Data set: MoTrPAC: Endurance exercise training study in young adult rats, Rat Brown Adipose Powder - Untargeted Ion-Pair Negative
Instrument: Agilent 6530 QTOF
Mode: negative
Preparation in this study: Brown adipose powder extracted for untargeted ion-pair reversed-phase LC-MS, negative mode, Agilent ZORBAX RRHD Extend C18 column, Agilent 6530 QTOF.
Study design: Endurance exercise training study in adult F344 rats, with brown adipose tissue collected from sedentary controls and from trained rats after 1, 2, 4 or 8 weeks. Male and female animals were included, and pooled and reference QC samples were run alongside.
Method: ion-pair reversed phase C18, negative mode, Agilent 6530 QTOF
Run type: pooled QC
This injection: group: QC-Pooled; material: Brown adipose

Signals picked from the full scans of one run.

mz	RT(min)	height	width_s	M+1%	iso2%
369.053	2.97	3.3e3	10	23	-
196.028	2.99	4.8e3	4	-	-
287.050	2.99	3.7e3	12	-	-
327.005	2.99	3.2e3	11	-	-
409.008	2.99	2.4e3	8	-	-
387.026	3.00	2.6e3	11	-	-
505.000	3.05	3.0e3	51	-	-
534.926	3.14	2.5e3	11	-	-
158.939	3.19	1.1e4	38	-	-
207.045	3.19	8.9e3	4	-	-
306.970	3.19	5.1e3	4	-	-
322.984	3.19	2.4e3	4	-	-
352.948	3.25	2.5e3	30	-	-
340.994	3.27	4.4e3	74	-	-
476.962	3.27	2.7e3	43	-	-
592.939	3.27	2.3e3	36	-	-
296.900	3.32	2.9e3	20	-	-
436.949	3.32	2.2e3	40	-	-
232.869	3.33	4.7e3	74	-	-
416.979	3.33	4.2e3	42	-	-
534.920	3.33	2.4e3	17	-	-
450.923	3.33	2.2e3	22	-	-
334.977	3.35	3.5e3	36	-	-
516.955	3.37	4.4e3	66	-	-
529.924	3.37	3.5e3	37	-	-
574.950	3.37	2.9e3	44	-	-
492.945	3.37	2.9e3	43	-	-
367.914	3.37	2.2e3	40	-	-
1051.947	3.38	1.1e4	5	-	-
422.997	3.38	5.0e3	52	-	-
982.997	3.38	4.0e3	7	-	-
447.921	3.38	3.5e3	40	-	-
576.938	3.38	3.2e3	38	38	-
434.951	3.40	4.8e3	37	-	-
814.162	3.40	3.6e3	14	35	-
410.938	3.40	3.2e3	32	-	-
955.971	3.40	3.2e3	4	-	-
232.976	3.40	2.6e3	36	-	-
1080.941	3.40	2.6e3	4	-	-
353.962	3.40	2.4e3	37	-	-
558.954	3.40	2.2e3	23	-	-
435.966	3.42	3.7e3	32	-	-
518.950	3.42	2.4e3	28	-	-
511.952	3.43	3.9e3	32	-	-
368.922	3.43	2.4e3	48	-	-
251.974	3.53	3.0e3	37	-	-
365.919	3.58	5.3e3	37	-	-
267.935	3.60	4.7e3	33	-	-
429.949	3.62	3.7e3	36	-	-
347.946	3.62	3.7e3	36	-	-
465.017	3.63	2.8e3	11	-	-
547.019	3.63	2.5e3	8	-	-
525.038	3.63	2.4e3	9	-	-
349.077	3.65	1.1e4	10	20	-
443.035	3.65	7.9e3	10	33	42
440.028	3.65	7.3e3	10	32	-
557.137	3.65	5.9e3	8	35	-
507.065	3.65	4.2e3	9	-	-
383.014	3.65	4.1e3	11	22	102
406.992	3.65	3.3e3	9	-	-
591.073	3.65	2.9e3	9	-	-
475.992	3.65	2.6e3	9	-	-
589.070	3.65	2.5e3	8	-	-
500.951	3.65	2.4e3	11	-	-
415.979	3.65	2.3e3	37	-	-
425.063	3.67	9.5e3	9	25	-
431.080	3.67	3.5e3	9	-	-
633.123	3.67	2.8e3	8	-	-
588.067	3.67	2.4e3	9	-	-
531.918	3.67	2.3e3	37	50	-
249.978	3.68	7.9e3	33	-	-
455.994	3.68	2.3e3	37	-	-
189.957	3.70	3.8e3	25	-	-
135.031	3.70	2.5e3	11	-	-
392.089	3.72	2.7e3	12	-	-
134.894	3.72	2.6e3	17	-	-
320.098	3.78	5.4e3	9	-	-
128.036	3.80	2.9e3	10	-	-
368.000	3.80	2.6e3	14	-	-
215.961	3.82	7.0e3	6	19	-
132.923	3.82	6.2e3	7	11	-
115.921	3.82	4.8e3	6	-	-
201.981	3.82	3.9e3	8	-	-
336.062	3.82	2.9e3	9	-	-
227.960	3.82	2.9e3	6	-	-
354.034	3.82	2.7e3	9	-	-
102.056	3.83	5.3e3	11	-	-
151.063	3.83	4.7e3	12	-	-
500.080	3.83	2.2e3	9	-	-
346.011	3.85	8.6e3	10	33	-
349.019	3.85	8.2e3	10	15	41
366.999	3.87	8.4e3	14	-	-
353.028	3.87	5.7e3	12	-	-
337.063	3.87	5.3e3	10	-	-
515.046	3.87	4.2e3	10	52	-
371.001	3.87	3.7e3	11	20	50
168.028	3.87	3.7e3	7	-	-
258.979	3.87	3.5e3	5	-	-
537.028	3.87	3.0e3	5	-	-
436.108	3.88	7.5e3	6	22	-
467.038	3.88	3.3e3	6	-	-
261.986	3.88	2.6e3	9	-	-
124.008	3.90	6.4e3	9	-	-
535.155	3.90	6.3e3	5	22	-
385.009	3.90	3.9e3	7	-	-
440.028	3.90	3.5e3	8	28	-
392.088	3.90	3.1e3	4	-	-
470.046	3.90	2.7e3	5	-	-
244.014	3.90	2.2e3	11	-	-
443.035	3.92	5.0e3	6	21	32
117.929	3.92	4.3e3	6	-	-
349.077	3.92	4.1e3	6	-	-
425.062	3.92	3.4e3	7	-	-
383.013	3.92	2.4e3	7	-	-
326.017	3.92	2.3e3	7	-	-
114.934	3.93	2.7e3	8	-	-
368.922	3.95	2.3e3	25	-	-
216.854	3.97	4.5e3	28	-	-
492.943	3.97	3.0e3	25	32	-
576.937	3.97	2.5e3	5	-	-
299.006	3.98	7.3e3	23	-	-
236.971	3.98	6.7e3	26	-	-
392.965	3.98	6.1e3	25	-	-
474.968	3.98	4.9e3	24	29	-
531.919	3.98	3.3e3	22	-	-
416.978	3.98	3.1e3	14	-	-
141.017	4.00	9.1e3	23	-	-
429.949	4.00	5.6e3	22	-	-
232.869	4.00	3.8e3	25	-	-
422.996	4.00	3.4e3	24	-	-
434.950	4.00	2.9e3	24	-	-
574.949	4.00	2.9e3	24	-	-
516.955	4.00	2.9e3	25	-	-
455.994	4.00	2.8e3	25	-	-
576.942	4.00	2.5e3	21	-	-
510.934	4.00	2.3e3	19	-	-
482.985	4.00	2.3e3	25	-	-
525.899	4.00	2.2e3	12	-	-
130.944	4.02	5.6e3	26	-	-
374.992	4.02	4.9e3	24	-	-
447.921	4.02	4.6e3	24	-	-
289.883	4.02	2.6e3	26	-	-
398.982	4.03	6.6e3	24	20	37
316.978	4.03	5.3e3	25	-	-
498.983	4.03	2.9e3	21	-	-
189.957	4.05	4.3e3	27	-	-
511.952	4.05	3.8e3	23	-	-
480.985	4.05	3.8e3	24	37	-
410.938	4.05	3.3e3	28	-	-
334.977	4.05	2.4e3	11	-	-
381.009	4.07	5.0e3	24	-	-
556.970	4.07	3.8e3	22	27	49
435.966	4.07	3.6e3	21	-	-
463.012	4.07	2.9e3	22	-	-
605.910	4.07	2.7e3	23	-	-
232.975	4.07	2.3e3	28	-	-
598.957	4.07	2.2e3	20	54	-
529.924	4.08	5.6e3	25	-	-
353.963	4.08	2.7e3	26	-	-
412.934	4.10	2.6e3	25	-	-
494.938	4.10	2.5e3	22	-	-
449.918	4.10	2.4e3	7	-	-
340.994	4.12	2.8e3	20	-	-
394.961	4.13	2.3e3	26	-	-
218.007	4.13	2.2e3	19	-	-
413.983	4.13	2.2e3	23	-	-
347.946	4.17	4.7e3	24	-	-
456.995	4.20	3.6e3	22	-	-
449.916	4.20	2.5e3	11	-	-
593.952	4.20	2.4e3	20	-	-
267.935	4.23	5.8e3	26	-	-
504.935	4.23	2.4e3	22	-	-
373.992	4.23	2.2e3	26	-	-
611.925	4.25	2.6e3	24	-	-
201.957	4.25	2.3e3	24	-	-
318.975	4.27	2.6e3	25	-	-
282.084	4.28	5.5e3	6	-	-
132.030	4.33	9.4e3	9	-	-
136.044	4.33	2.8e3	6	-	-
440.067	4.33	2.3e3	5	-	-
386.987	4.33	2.2e3	12	-	-
287.049	4.35	6.5e3	7	11	-
291.063	4.35	4.2e3	7	-	-
200.973	4.35	3.3e3	6	-	-
317.980	4.37	5.6e3	7	27	-
231.956	4.37	4.8e3	7	-	-
229.998	4.37	3.9e3	12	-	-
321.992	4.37	3.7e3	6	-	-
436.052	4.37	3.0e3	4	-	-
320.989	4.37	2.7e3	5	-	-
324.999	4.37	2.5e3	8	-	-
303.014	4.38	2.6e3	10	-	-
199.851	4.43	2.3e3	26	-	-
398.982	4.50	3.9e3	15	-	-
498.984	4.50	2.5e3	7	-	-
429.949	4.52	5.6e3	11	-	-
374.992	4.52	5.1e3	12	-	-
529.924	4.52	4.6e3	10	-	-
474.968	4.52	3.5e3	13	27	-
516.955	4.52	3.0e3	12	-	-
